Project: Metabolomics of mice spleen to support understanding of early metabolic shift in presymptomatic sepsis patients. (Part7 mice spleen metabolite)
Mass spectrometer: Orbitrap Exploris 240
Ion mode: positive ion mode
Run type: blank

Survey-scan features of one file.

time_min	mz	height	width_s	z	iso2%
9.54	195.138	1.0e5	15	-	-
9.54	125.096	9.1e4	3	-	-
9.54	89.071	9.1e4	5	-	-
9.55	572.437	2.2e5	3	-	-
9.55	264.253	2.1e5	3	-	-
9.56	528.411	2.6e5	3	-	-
9.56	269.209	2.5e5	5	-	-
9.56	280.225	2.2e5	5	-	-
9.56	361.222	2.1e5	4	-	-
9.56	168.919	1.0e5	17	-	-
9.56	143.070	8.9e4	7	-	-
9.57	484.384	2.5e5	4	-	-
9.57	699.267	1.3e5	10	-	-
9.57	434.277	1.3e5	7	-	-
9.57	557.348	9.3e4	7	-	-
9.57	128.107	9.2e4	49	-	-
9.58	308.279	3.7e5	4	-	-
9.58	440.358	3.1e5	3	-	-
9.58	396.332	2.5e5	4	-	-
9.58	408.253	1.7e5	9	-	-
9.58	115.038	1.4e5	20	-	-
9.58	297.242	1.3e5	12	-	-
9.58	221.117	1.1e5	7	-	-
9.58	387.214	1.1e5	13	-	-
9.58	225.132	1.0e5	13	-	-
9.59	352.306	2.3e5	5	-	-
9.59	335.279	2.2e5	5	-	-
9.59	190.077	8.9e4	9	-	-
9.60	936.568	4.4e5	9	1	-
9.60	279.232	1.1e5	9	-	-
9.60	248.900	9.9e4	19	-	-
9.60	392.287	9.0e4	16	-	-
9.61	452.280	1.8e5	9	-	-
9.61	179.107	9.7e4	7	-	-
9.61	476.307	9.2e4	6	-	-
9.63	341.172	2.6e5	3	-	-
9.63	644.494	1.9e5	4	-	-
9.63	298.274	1.6e5	7	-	-
9.63	280.263	1.1e5	3	-	-
9.64	433.274	4.0e5	9	2	-
